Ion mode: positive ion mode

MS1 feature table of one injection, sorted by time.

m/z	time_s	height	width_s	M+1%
604.589	885	1.9e1	5	-
615.208	885	1.3e1	9	-
101.968	885	1.0e1	4	-
613.230	886	2.6e1	5	-
542.206	886	1.8e1	4	-
522.502	886	1.7e1	7	-
290.618	886	2.1e1	8	-
270.599	886	2.0e1	8	-
578.567	886	1.6e1	4	-
641.121	887	1.7e1	4	-
156.992	887	1.4e1	4	-
501.389	887	1.1e1	4	-
541.192	887	4.3e1	4	-
483.281	887	3.5e1	6	-
538.544	887	1.6e1	5	-
482.473	887	1.6e1	4	-
100.011	888	2.5e1	3	-
142.997	888	1.5e1	8	-
520.503	888	2.1e1	10	-
101.013	888	1.7e1	7	-
550.537	889	1.9e1	4	-
552.553	889	1.9e1	3	-
496.483	889	2.1e1	8	-
113.965	889	1.0e1	4	-
142.992	890	2.3e1	6	-
685.116	890	2.3e1	7	-
286.917	890	1.6e1	8	-
966.559	890	1.2e1	5	-
470.476	890	1.1e1	8	-
312.271	890	2.4e1	4	-
494.485	890	2.1e1	5	-
576.553	890	1.8e1	11	-
352.182	891	2.5e1	4	-
965.540	891	2.0e1	7	-
540.204	891	3.5e1	9	-
608.618	891	2.3e1	5	-
594.603	891	1.9e1	8	-
568.582	891	1.9e1	5	-
613.229	891	1.7e1	4	-
548.515	891	1.7e1	6	-
622.625	891	1.5e1	7	-
504.458	891	1.3e1	9	-
534.494	892	1.8e1	5	-
244.889	892	1.4e1	4	-
503.230	892	1.2e1	4	-
581.594	892	1.1e1	4	-
302.989	892	1.9e1	6	-
101.969	892	1.2e1	6	-
183.974	892	1.1e1	4	-
271.100	893	3.4e1	18	41
648.637	893	2.4e1	3	-
144.987	893	2.2e1	4	-
186.986	893	4.0e1	8	-
608.610	893	2.6e1	4	-
620.603	893	2.4e1	7	42
580.578	893	2.1e1	7	-
484.278	893	1.1e1	8	-
492.468	894	1.4e1	4	-
511.257	894	1.1e1	6	-
592.580	894	2.4e1	5	-
602.576	894	1.6e1	5	-
579.184	894	1.1e1	5	-
165.992	895	2.2e1	7	-
564.568	895	1.9e1	4	-
526.550	895	1.4e1	6	-
338.341	895	1.4e1	4	-
554.575	896	2.4e1	3	-
613.209	896	1.1e1	5	-
452.409	896	1.0e1	4	-
223.996	896	3.9e1	6	-
284.915	896	3.1e1	5	-
520.498	896	2.3e1	4	-
563.556	896	1.1e1	6	-
537.193	897	2.7e1	8	-
552.563	897	2.2e1	8	-
687.136	897	1.7e1	3	-
523.516	897	1.1e1	6	-
540.197	897	4.0e1	13	-
496.489	897	2.4e1	3	-
562.535	897	2.3e1	9	-
272.098	897	1.5e1	6	-
545.468	897	1.1e1	4	-
639.127	898	3.5e1	6	-
542.199	898	2.5e1	3	-
136.025	898	1.1e1	8	-
480.453	898	2.4e1	6	-
582.607	898	1.6e1	9	-
140.998	899	5.5e1	14	-
548.533	899	2.7e1	3	-
506.478	899	2.4e1	7	-
604.584	899	2.1e1	5	-
114.076	899	1.4e1	4	-
468.473	899	1.4e1	5	-
286.915	899	1.4e1	2	-
547.528	899	1.0e1	6	-
263.241	899	4.8e1	3	-
483.282	900	3.1e1	6	-
608.615	900	2.2e1	4	-
114.018	900	2.2e1	11	-
112.088	900	1.3e1	4	-
223.990	900	4.3e1	6	-
607.607	900	1.6e1	4	-
551.552	900	1.5e1	8	-
354.345	901	4.8e1	7	-
526.528	901	1.9e1	3	-
312.272	901	1.9e1	7	-
376.324	901	1.7e1	4	-
354.340	901	5.2e1	5	-
302.980	901	3.1e1	9	-
117.966	901	2.9e1	7	-
574.549	901	1.9e1	7	-
602.587	901	1.8e1	4	-
338.339	901	1.8e1	4	-
563.526	901	1.0e1	4	-
524.521	902	3.8e1	17	-
146.979	902	2.6e1	5	-
652.674	902	1.8e1	5	-
609.606	902	1.2e1	4	-
589.557	902	1.1e1	7	-
482.477	902	2.1e1	5	-
433.237	902	1.9e1	4	-
687.124	902	1.4e1	4	-
138.979	903	3.1e1	8	-
967.561	903	1.9e1	6	-
102.508	903	1.5e1	14	-
542.205	903	3.4e1	6	-
566.573	903	2.7e1	3	-
590.567	903	2.7e1	5	-
616.585	903	2.2e1	5	-
546.506	903	2.0e1	3	-
596.613	903	2.0e1	4	-
634.648	903	1.4e1	3	-
110.020	904	3.1e1	13	-
554.557	904	2.6e1	4	-
617.601	904	1.2e1	8	-
186.985	904	4.5e1	9	-
245.889	904	3.8e1	5	-
532.493	904	1.6e1	5	-
450.282	904	1.4e1	4	-
519.481	904	1.0e1	8	-
141.961	905	4.0e1	3	-
101.966	905	1.9e1	7	-
623.650	905	1.5e1	6	-
165.994	905	4.3e1	8	-
291.277	905	3.1e1	4	-
534.498	905	2.8e1	6	-
508.499	905	2.3e1	5	-
338.344	905	1.6e1	4	-
113.520	905	1.6e1	8	-
621.636	905	1.5e1	5	-
595.599	905	1.4e1	3	-
715.228	905	1.2e1	4	-
100.960	906	2.8e1	6	-
660.657	906	1.7e1	4	-
642.609	906	1.4e1	5	-
102.129	906	1.2e1	3	-
580.204	906	2.9e1	6	-
510.516	906	2.7e1	3	52
685.142	906	2.4e1	6	-
537.192	906	2.0e1	3	80
989.535	906	1.8e1	7	-
630.602	906	1.5e1	6	-
102.094	906	1.0e1	8	-
244.893	907	1.5e1	11	-
642.138	907	1.4e1	3	-
538.537	907	3.6e1	4	-
141.956	907	3.6e1	4	-
520.491	907	2.6e1	8	-
649.646	907	1.5e1	4	-
589.554	907	1.4e1	3	-
178.995	907	1.1e1	9	-
270.103	908	2.8e1	8	-
715.197	908	1.9e1	4	-
1023.460	908	1.2e1	4	-
485.284	908	6.0e1	4	-
186.987	908	5.0e1	4	-
562.542	908	3.4e1	11	-
534.508	908	3.0e1	3	-
114.018	908	2.9e1	18	-
650.666	908	2.5e1	8	-
156.995	908	2.4e1	11	-
582.236	908	2.0e1	4	-
660.643	908	1.9e1	8	42
145.958	909	4.8e1	18	-
138.979	909	3.2e1	6	-
580.573	909	3.0e1	4	-
114.015	909	2.1e1	4	-
245.884	909	4.3e1	15	-
536.520	909	3.6e1	7	-
610.623	909	2.4e1	3	-
568.600	909	2.3e1	3	-
529.250	909	1.4e1	5	-
619.602	909	1.2e1	5	-
521.493	909	1.1e1	5	-
523.228	909	1.1e1	5	-
560.516	910	2.8e1	8	-
636.646	910	2.7e1	6	-
338.351	910	2.5e1	7	-
546.505	910	2.2e1	4	-
498.504	910	2.2e1	5	-
137.967	910	2.0e1	5	-
511.506	910	1.6e1	4	-
533.497	910	1.4e1	3	-
509.275	910	1.2e1	3	-
684.649	910	1.1e1	4	-
102.094	910	1.0e1	8	-
314.279	910	6.0e1	10	-
110.020	910	3.6e1	14	-
566.567	910	3.4e1	9	-
542.215	910	3.1e1	3	-
494.467	910	2.3e1	4	-
101.968	910	2.2e1	8	-
969.574	910	2.2e1	5	-
506.253	910	1.9e1	3	-
577.561	910	1.4e1	5	-
600.428	910	1.3e1	4	-
167.990	910	1.3e1	3	-
651.651	910	1.1e1	5	-
645.625	910	1.1e1	4	-
594.588	911	3.7e1	7	-
136.025	911	2.8e1	6	-
617.430	911	2.0e1	3	-
635.628	911	1.8e1	4	-
538.216	911	1.5e1	4	-
113.515	911	1.5e1	3	-
688.132	911	1.4e1	5	-
967.567	911	1.2e1	4	-
142.993	911	3.6e1	17	-
565.557	911	1.9e1	3	-
658.632	911	1.8e1	4	-
589.563	911	1.5e1	3	-
115.968	912	5.9e1	33	-
548.522	912	2.9e1	6	57
113.968	912	2.6e1	24	-
146.985	912	2.5e1	7	-
642.129	912	1.4e1	9	-
167.994	912	1.1e1	6	-
650.657	912	2.8e1	3	-
572.524	912	2.0e1	10	-
313.907	912	1.7e1	5	-
623.638	912	1.5e1	6	-
223.993	913	5.1e1	18	-
101.011	913	4.9e1	40	-
540.562	913	2.7e1	5	-
638.656	913	2.5e1	6	-
520.484	913	2.4e1	4	-
682.151	913	2.1e1	6	-
625.655	913	1.5e1	4	-
182.189	913	1.1e1	7	-
142.995	913	2.8e1	2	-
602.565	913	2.5e1	5	-
302.982	914	5.0e1	15	-
969.577	914	3.4e1	13	-
101.509	914	5.1e1	38	-
548.514	914	3.5e1	10	-
604.588	914	3.1e1	8	-
618.602	914	2.5e1	9	-
687.148	914	2.2e1	3	-
509.488	914	1.5e1	6	-
111.975	914	1.3e1	7	-
539.201	915	5.3e1	5	-
570.593	915	1.5e1	6	-
108.517	915	1.1e1	9	-
543.208	915	5.8e1	27	-
648.641	915	3.2e1	11	-
552.564	915	3.0e1	5	-
682.163	915	2.9e1	14	-
539.541	915	2.4e1	6	-
137.969	915	1.7e1	8	-
621.613	915	1.7e1	5	-
102.510	915	1.4e1	20	-
566.575	916	3.8e1	6	-
578.565	916	3.5e1	10	-
652.666	916	1.8e1	6	-
484.484	916	1.5e1	6	-
534.507	916	3.1e1	5	-
551.535	916	2.0e1	5	-
567.566	916	1.9e1	6	-
141.958	917	4.0e1	5	-
100.961	917	3.2e1	18	-
620.609	917	3.1e1	4	-
646.615	917	2.3e1	6	-
597.610	917	2.1e1	5	-
593.592	917	2.0e1	4	-
558.505	917	1.6e1	5	-
224.994	917	1.4e1	3	-
273.166	917	1.1e1	3	-
542.211	917	4.2e1	15	-
582.221	917	4.1e1	4	-
536.529	917	3.7e1	4	-
580.597	917	3.3e1	3	-
686.660	917	1.8e1	5	-
395.204	917	1.4e1	3	-
533.486	917	1.3e1	3	-
580.216	918	4.4e1	11	-
284.916	918	4.3e1	16	-
552.556	918	3.8e1	4	-
539.217	918	3.4e1	5	-
117.965	918	2.7e1	18	-
651.674	918	1.8e1	8	-
113.521	918	1.4e1	7	-
492.477	918	1.2e1	5	-
550.532	918	4.4e1	6	-
142.992	918	3.9e1	5	-
559.143	918	3.5e1	4	-
146.982	918	2.6e1	6	-
494.481	918	2.5e1	4	-
584.232	918	2.1e1	8	-
676.659	918	1.8e1	2	-
498.507	918	1.7e1	6	-
637.288	918	1.6e1	4	-
186.985	919	4.9e1	40	-
592.595	919	3.6e1	6	-
532.486	919	2.6e1	13	-
541.552	919	2.1e1	5	-
970.576	919	1.9e1	5	-
576.558	919	4.3e1	6	-
138.981	919	3.7e1	18	-
540.550	919	3.6e1	13	-
270.283	919	3.2e1	4	-
581.583	919	2.3e1	6	-
113.964	919	2.0e1	11	-
583.610	919	1.4e1	7	-
302.986	920	4.5e1	7	-
588.545	920	2.3e1	7	-
563.544	920	1.7e1	3	-
530.353	920	1.7e1	6	-
700.677	920	1.4e1	12	-
641.144	920	2.7e1	6	-
113.516	920	1.3e1	4	-
449.268	921	5.0e1	9	-
564.556	921	4.7e1	11	48
548.524	921	4.4e1	4	-
245.888	921	3.9e1	9	-
991.559	921	3.7e1	3	-
664.674	921	2.0e1	9	-
689.154	921	1.6e1	6	-
591.571	921	1.5e1	7	-
674.673	921	1.4e1	4	-
182.193	921	1.1e1	5	-
580.217	921	4.0e1	17	-
624.645	921	3.0e1	7	-
636.653	921	2.8e1	14	-
614.558	921	2.1e1	3	-
525.539	921	2.1e1	3	-
102.128	921	2.0e1	19	-
518.478	921	1.1e1	6	-
149.027	921	1.1e1	6	-
538.540	922	4.3e1	5	-
606.606	922	3.7e1	11	-
622.634	922	3.4e1	12	-
644.616	922	2.5e1	7	-
468.455	922	1.7e1	6	-
450.263	922	1.6e1	3	-
523.246	922	1.4e1	4	-
568.580	922	3.8e1	5	42
535.518	922	1.4e1	5	-
550.538	923	4.9e1	7	-
566.566	923	4.6e1	7	-
656.612	923	1.7e1	4	-
702.696	923	1.4e1	5	-
527.528	923	1.3e1	3	-
600.558	923	2.4e1	3	-
146.987	923	2.4e1	5	-
136.022	923	2.2e1	12	-
637.315	923	1.1e1	5	-
524.519	924	4.9e1	10	-
590.574	924	4.4e1	15	-
284.921	924	3.7e1	8	-
991.546	924	3.2e1	7	-
658.604	924	2.4e1	8	-
676.661	924	2.3e1	7	-
652.678	924	2.0e1	6	-
649.643	924	1.6e1	3	-
690.700	924	1.4e1	4	-
291.619	924	1.4e1	6	-
470.478	924	1.4e1	5	-
559.514	924	1.1e1	4	-
564.543	924	4.4e1	5	-
317.295	924	3.5e1	4	-
634.642	924	3.4e1	6	-
607.607	924	2.7e1	8	-
465.272	924	2.7e1	4	-
315.283	924	1.9e1	5	-
619.605	924	1.6e1	5	-
659.619	924	1.1e1	6	-
223.991	925	3.8e1	3	-
648.653	925	3.0e1	3	-
570.606	925	1.9e1	3	-
558.495	925	1.6e1	9	-
677.682	925	1.3e1	4	-
576.550	925	4.9e1	4	-
592.583	925	4.5e1	6	-
578.573	925	4.2e1	8	-
520.497	925	3.0e1	5	-
686.658	925	1.6e1	9	-
645.607	925	1.6e1	4	-
635.633	925	1.6e1	9	-
182.197	925	1.1e1	4	-
140.999	926	5.8e1	5	-
